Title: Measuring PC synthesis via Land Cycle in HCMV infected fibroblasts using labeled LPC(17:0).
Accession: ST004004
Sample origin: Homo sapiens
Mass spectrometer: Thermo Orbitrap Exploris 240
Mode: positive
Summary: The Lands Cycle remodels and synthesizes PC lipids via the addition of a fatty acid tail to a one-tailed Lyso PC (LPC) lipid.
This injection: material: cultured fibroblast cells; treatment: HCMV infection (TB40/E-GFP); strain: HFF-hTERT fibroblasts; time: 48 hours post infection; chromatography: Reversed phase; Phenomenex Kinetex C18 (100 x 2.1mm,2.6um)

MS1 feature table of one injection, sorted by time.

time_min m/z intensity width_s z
1.54 668.522 1.4e5 27 -
1.54 1280.329 1.3e5 15 -
1.54 1273.376 1.1e5 15 -
1.54 1279.294 1.1e5 16 -
1.54 952.324 1.0e5 11 -
1.54 761.660 9.0e4 14 -
1.54 751.466 8.7e4 6 -
1.54 755.461 8.2e4 9 -
1.54 1022.265 7.5e4 12 -
1.54 952.362 7.1e4 16 -
1.54 954.358 6.9e4 15 -
1.54 342.264 6.6e4 8 -
1.54 1060.366 6.4e4 8 -
1.54 1661.805 6.3e4 13 -
1.55 769.573 2.6e5 15 -
1.55 724.484 2.0e5 15 1
1.55 374.735 1.5e5 13 -
1.55 1287.282 1.4e5 9 -
1.55 428.700 1.3e5 26 -
1.55 758.627 1.2e5 14 -
1.55 370.741 1.0e5 13 -
1.55 258.818 8.6e4 13 -
1.55 1065.320 7.7e4 8 -
1.55 1301.629 7.5e4 6 -
1.55 776.492 6.4e4 9 -
1.55 612.561 5.8e4 21 -
1.56 786.436 3.4e5 29 -
1.56 606.570 2.9e5 26 -
1.56 1295.196 2.2e5 15 -
1.56 768.538 2.0e5 17 -
1.56 776.526 2.0e5 14 -
1.56 1014.277 1.9e5 15 -
1.56 1366.022 1.4e5 9 1
1.56 1276.335 1.3e5 10 -
1.56 1302.075 1.2e5 17 -
1.56 1130.193 1.0e5 12 -
1.56 1072.235 9.7e4 12 -
1.56 1076.230 9.7e4 14 -
1.56 790.474 8.4e4 14 -
1.56 1659.809 7.6e4 13 -
1.56 792.472 7.2e4 26 -
1.56 957.354 7.0e4 10 -
1.56 1483.937 6.4e4 20 -
1.56 964.307 6.3e4 24 -
1.56 1248.109 5.2e4 8 -
1.56 1034.339 5.2e4 13 -
1.57 666.525 2.6e5 16 -
1.57 894.366 1.3e5 11 -
1.57 552.605 1.2e5 23 -
1.57 1292.237 1.1e5 15 -
1.57 1284.249 1.1e5 22 -
1.57 1271.379 9.5e4 11 -
1.57 626.234 8.8e4 8 -
1.57 956.836 8.0e4 10 -
1.57 948.886 7.3e4 13 -
1.57 506.030 7.3e4 8 -
1.57 762.219 6.4e4 20 -
1.57 794.468 6.2e4 23 -
1.57 951.881 6.1e4 13 -
1.57 550.346 5.6e4 16 -
1.57 941.451 5.1e4 6 -
1.58 811.422 1.1e5 8 -
1.58 1364.025 1.0e5 13 -
1.58 1074.232 1.0e5 14 -
1.58 372.274 9.4e4 20 -
1.58 779.450 7.3e4 3 -
1.58 954.839 7.3e4 16 -
1.58 216.923 6.3e4 25 -
1.58 790.430 6.2e4 24 -
1.58 1427.976 5.9e4 13 -
1.58 1061.844 5.7e4 6 -
1.59 327.228 4.9e5 23 -
1.59 342.247 1.7e5 15 -
1.59 1294.158 1.3e5 15 -
1.59 476.307 6.5e4 16 -
1.60 297.217 8.9e4 20 -
1.61 370.259 1.3e5 12 -
1.61 257.100 1.2e5 20 -
1.61 215.125 7.0e4 6 -
1.61 323.233 6.7e4 20 -
1.61 358.286 6.6e4 16 -
1.61 1297.119 6.5e4 6 -
1.61 353.205 5.4e4 8 -
1.62 341.243 7.0e5 17 -
1.62 381.236 2.5e5 22 -
1.62 370.295 2.1e5 18 1
1.62 313.212 2.1e5 21 -
1.62 469.110 1.7e5 18 -
1.62 232.092 1.1e5 21 -
1.62 544.617 8.8e4 31 -
1.62 368.979 6.1e4 17 -
1.63 395.252 3.2e5 18 -
1.63 309.126 1.3e5 16 -
1.63 409.267 1.2e5 11 -
1.63 359.026 1.2e5 17 -
1.63 802.502 8.6e4 8 -
1.63 520.046 8.5e4 15 -
1.63 414.037 7.2e4 17 -
1.63 480.343 6.8e4 13 -
1.63 720.490 6.5e4 18 -
1.63 299.196 6.3e4 20 -
1.63 226.952 6.0e4 16 -
1.63 732.063 5.4e4 9 -
1.64 369.275 1.5e5 20 -
1.64 273.167 1.4e5 11 -
1.64 423.283 1.3e5 13 -
1.64 207.102 9.1e4 20 -
1.64 357.238 8.8e4 26 -
1.64 425.084 8.0e4 16 -
1.64 432.280 7.4e4 17 -
1.64 470.902 7.2e4 23 -
1.64 226.105 7.2e4 11 -
1.64 530.959 7.0e4 25 -
1.64 1372.014 6.8e4 8 -
1.64 257.031 6.6e4 11 -
1.64 520.169 6.3e4 6 -
1.64 616.598 5.6e4 19 -
1.64 528.364 5.5e4 9 -
1.64 464.155 5.5e4 6 -
1.64 447.128 5.5e4 10 -
1.64 728.478 5.3e4 6 -
1.66 355.259 1.9e5 20 -
1.66 267.033 1.6e5 14 -
1.66 367.220 1.2e5 20 -
1.66 442.068 1.0e5 19 -
1.66 626.054 7.5e4 8 -
1.67 357.283 4.3e5 20 -
1.67 224.126 3.4e5 19 -
1.67 328.231 1.1e5 14 -
1.67 397.011 8.8e4 20 -
1.68 355.070 7.9e4 3 -
1.68 425.951 5.6e4 11 -
1.68 241.068 5.2e4 11 -
1.69 396.255 9.2e4 13 -
1.69 347.973 6.6e4 8 -
1.69 432.098 6.6e4 17 -
1.70 238.141 4.0e5 19 -
1.70 239.089 8.9e4 16 -
1.70 243.016 7.0e4 25 -
1.70 516.944 6.3e4 5 -
1.70 413.266 6.1e4 26 -
1.70 365.984 5.4e4 10 -
1.71 331.209 1.0e5 13 -
1.71 548.077 9.7e4 29 -
1.71 534.061 8.9e4 19 -
1.71 656.197 8.2e4 23 -
1.71 640.070 7.9e4 20 -
1.71 221.117 7.8e4 33 -
1.71 1289.279 5.3e4 4 -
1.72 211.113 2.2e5 18 -
1.72 367.132 1.1e5 23 -
1.72 217.107 8.8e4 14 -
1.72 428.946 7.3e4 23 -
1.72 474.094 6.6e4 18 -
1.73 281.048 1.7e5 15 -
1.73 383.291 1.1e5 18 -
1.73 382.995 6.0e4 15 -
1.73 342.264 5.6e4 6 -
1.74 226.180 4.7e5 19 -
1.74 295.064 3.4e5 15 -
1.74 431.095 2.4e5 17 -
1.74 386.290 2.3e5 23 -
1.74 384.295 1.3e5 22 -
1.74 488.110 1.3e5 10 -
1.74 411.026 1.1e5 25 -
1.74 373.041 1.1e5 14 -
1.74 493.066 1.0e5 13 -
1.74 389.251 8.4e4 12 -
1.74 428.053 8.1e4 20 -
1.74 342.227 7.4e4 21 -
1.75 266.173 5.9e5 16 1
1.75 336.953 2.7e5 31 -
1.75 322.937 1.5e5 26 -
1.75 309.080 1.1e5 17 -
1.75 451.314 8.5e4 14 -
1.75 498.933 7.6e4 23 -
1.75 597.203 7.0e4 18 -
1.75 281.100 6.2e4 8 -
1.75 229.000 5.6e4 14 -
1.76 320.939 5.9e4 13 -
1.76 456.886 5.6e4 18 -
1.76 700.128 5.4e4 27 -
1.77 213.024 4.3e5 31 -
1.77 276.986 3.7e5 32 -
1.77 424.951 2.2e5 26 -
1.77 387.057 2.0e5 16 -
1.77 304.927 1.6e5 28 -
1.77 232.035 1.5e5 24 -
1.77 212.165 6.9e4 23 -
1.77 486.363 6.9e4 18 -
1.77 215.125 6.7e4 3 -
1.77 283.115 6.6e4 22 -
1.77 1297.119 6.4e4 8 -
1.77 292.999 6.0e4 16 -
1.78 333.049 6.5e5 29 -
1.78 305.017 5.5e5 30 -
1.78 291.002 4.8e5 31 -
1.78 447.293 2.7e5 12 1
1.78 252.157 2.5e5 18 -
1.78 241.105 2.0e5 17 -
1.78 596.200 1.9e5 18 -
1.78 393.016 1.8e5 26 -
1.78 215.040 1.2e5 26 -
1.78 397.306 1.2e5 23 -
1.78 306.017 1.1e5 16 -
1.78 594.119 1.0e5 11 -
1.78 353.117 9.1e4 16 -
1.78 239.145 8.4e4 11 -
1.78 564.360 8.3e4 25 -
1.78 452.234 8.1e4 9 -
1.78 243.120 7.7e4 13 -
1.78 266.136 7.6e4 16 -
1.78 437.299 7.4e4 11 -
1.78 580.103 7.2e4 23 -
1.78 227.183 6.7e4 17 -
1.78 255.120 6.5e4 6 -
1.78 253.105 6.2e4 14 -
1.78 309.227 6.1e4 15 -
1.78 426.314 6.0e4 6 -
1.78 479.050 5.9e4 19 -
1.79 225.110 8.9e4 20 -
1.79 423.214 7.1e4 22 -
1.79 414.930 7.0e4 13 -
1.79 211.094 6.5e4 15 -
1.79 452.982 5.9e4 28 -
1.79 447.024 5.8e4 11 -
1.80 773.567 5.7e4 9 -
1.81 262.970 3.0e5 29 -
1.81 451.230 2.5e5 16 -
1.81 401.073 1.2e5 14 -
1.81 292.001 7.3e4 17 -
1.81 363.178 6.1e4 23 -
1.81 382.904 5.9e4 18 -
1.81 227.125 5.6e4 12 -
1.82 227.040 1.4e5 21 -
1.82 367.269 1.1e5 19 -
1.82 429.248 8.7e4 15 -
1.82 239.125 8.0e4 18 -
1.82 232.960 6.5e4 26 -
1.82 234.939 5.5e4 9 -
1.83 410.935 2.0e5 32 -
1.83 435.235 1.1e5 17 -
1.83 654.085 7.3e4 12 -
1.83 507.081 5.9e4 15 -
1.83 1279.293 5.2e4 4 -
1.84 321.030 1.1e5 16 -
1.84 348.970 7.0e4 20 -
1.84 456.084 6.9e4 21 -
1.84 1309.101 6.1e4 7 -
1.84 382.220 5.4e4 18 -
1.86 318.942 3.7e5 30 1
1.86 407.031 1.1e5 19 -
1.86 333.958 1.1e5 25 -
1.86 421.047 7.3e4 19 -
1.86 240.196 6.6e4 18 -
1.86 382.995 6.0e4 11 -
1.86 259.154 6.0e4 8 -
1.87 346.974 3.5e5 30 -
1.87 415.088 1.6e5 13 -
1.87 495.126 1.5e5 20 -
1.87 502.385 1.2e5 23 -
1.87 368.241 5.8e4 8 -
1.88 350.969 3.2e5 30 1
1.88 364.984 2.4e5 28 -
1.88 379.000 1.8e5 29 1
1.88 470.993 1.0e5 32 -
1.88 334.049 9.9e4 19 -
1.88 247.107 9.1e4 14 -
1.88 562.092 8.1e4 30 -
1.88 335.046 7.7e4 26 -
1.88 257.032 6.7e4 9 -
1.88 368.979 6.0e4 6 -
1.88 688.200 5.9e4 31 -
1.88 259.066 5.3e4 14 -
1.89 332.958 4.5e5 35 -
1.89 456.977 1.1e5 9 -
1.89 243.076 8.8e4 15 -
1.89 576.108 8.2e4 22 -
1.89 453.106 6.6e4 8 -
1.89 350.230 5.9e4 22 -
1.89 544.976 5.6e4 9 -
1.90 505.335 3.0e5 5 1
1.90 483.353 2.4e5 23 -
1.90 396.920 1.9e5 29 -
1.90 310.236 1.2e5 14 -
1.90 516.141 1.0e5 21 -
1.90 442.962 8.4e4 23 -
1.90 334.955 8.2e4 37 -
1.90 411.237 7.0e4 21 -
1.90 425.951 6.2e4 14 -
1.90 746.079 6.1e4 25 -
1.90 320.939 5.5e4 20 -
1.90 339.180 5.5e4 11 -
1.90 760.095 5.4e4 15 -
1.90 232.039 5.3e4 9 -
1.91 203.004 2.8e5 26 -
1.91 354.262 2.6e5 10 -
1.91 441.225 1.3e5 15 -
1.91 352.246 1.0e5 17 -
1.91 482.309 8.7e4 9 -
1.91 307.014 7.3e4 25 -
1.91 496.325 6.8e4 8 -
1.92 274.274 4.2e5 4 1
1.92 328.145 3.5e5 20 1
1.92 489.225 1.1e5 6 -
1.92 668.101 7.1e4 21 -
1.92 267.157 7.0e4 7 -
1.92 343.115 5.6e4 16 -
1.93 513.040 1.1e5 21 -
1.93 439.057 1.1e5 13 -
1.93 254.211 9.9e4 6 -
1.93 317.172 6.3e4 4 -
1.93 395.242 6.2e4 16 -
1.93 332.280 6.2e4 8 -
1.94 323.095 1.5e5 9 -
1.94 219.016 1.3e5 11 -
1.94 474.148 1.1e5 24 -
1.94 347.973 7.4e4 20 -
1.94 292.227 6.2e4 6 -
1.95 484.270 7.4e4 17 -
1.95 523.372 6.5e4 11 -
1.95 353.117 5.6e4 13 -
1.95 292.001 5.5e4 11 -
1.95 714.144 5.2e4 9 -
1.96 201.025 2.0e5 22 -
1.96 366.225 1.8e5 11 -
1.96 305.159 1.4e5 16 -
1.96 309.131 1.3e5 13 -
1.96 311.185 9.6e4 10 -
1.96 484.918 9.4e4 31 -
1.96 344.243 8.2e4 19 -
1.96 470.100 8.0e4 21 -
1.96 622.150 7.5e4 18 -
1.96 246.050 7.3e4 23 -
1.96 295.190 7.2e4 6 -
1.96 774.110 6.8e4 19 -
1.96 716.470 6.7e4 7 -
1.96 237.185 6.1e4 4 -
1.96 496.130 5.6e4 14 -
1.97 490.171 1.9e5 19 -
1.97 259.169 1.8e5 21 1
1.97 248.955 1.5e5 28 -
1.97 233.032 1.2e5 19 -
1.97 425.042 1.1e5 25 -
1.97 271.079 1.1e5 30 -
1.97 418.259 9.0e4 18 -
1.97 448.150 7.8e4 9 -
1.97 453.073 7.6e4 22 -
1.97 259.154 7.6e4 6 -
1.97 382.257 7.2e4 6 -
1.97 247.048 6.9e4 17 -
1.97 484.327 6.8e4 14 -
1.97 406.280 6.6e4 21 -
1.97 682.117 6.4e4 15 -
1.97 658.511 6.0e4 4 -
1.97 268.227 5.6e4 10 -
1.97 542.594 5.2e4 11 -
1.98 452.103 3.2e5 26 -
1.98 425.311 2.3e5 25 -
1.98 498.379 2.0e5 34 1
1.98 461.211 1.7e5 7 -
1.98 349.123 1.6e5 22 -
1.98 438.967 1.2e5 27 -
1.98 218.019 1.0e5 26 -
1.98 499.024 1.0e5 29 -
1.98 608.134 9.3e4 8 -
1.98 369.152 7.0e4 20 -
1.98 308.221 6.7e4 20 -
1.98 760.094 6.3e4 5 -
1.99 323.185 4.8e5 18 1
1.99 439.285 4.4e5 12 -
1.99 444.241 2.4e5 19 -
1.99 483.292 1.3e5 8 -
1.99 485.008 1.2e5 25 -
1.99 527.055 6.0e4 16 -
1.99 835.239 5.6e4 13 -
2.00 397.259 5.5e5 15 -
2.00 361.080 3.0e5 45 -
2.00 484.288 2.0e5 10 1
2.00 524.375 1.7e5 4 -
2.00 502.126 1.3e5 14 1
2.00 443.119 5.8e4 9 -
2.01 489.244 1.6e5 9 1
2.01 379.248 8.9e4 11 -
2.01 387.180 6.2e4 8 -
2.02 473.144 4.1e5 27 -
2.02 268.126 2.3e5 21 -
2.02 541.395 2.1e5 23 1
2.02 431.124 1.3e5 22 -
2.02 488.247 9.2e4 13 -
2.02 311.130 8.7e4 7 -
2.02 660.509 5.5e4 8 -
2.02 563.376 5.4e4 11 -
2.03 435.214 1.4e5 20 -
2.03 349.061 1.2e5 20 -
2.03 602.447 7.7e4 9 -
2.03 423.214 7.7e4 3 -
2.03 524.356 5.2e4 4 -
2.04 277.180 8.3e4 32 -
2.05 375.096 4.3e5 36 1
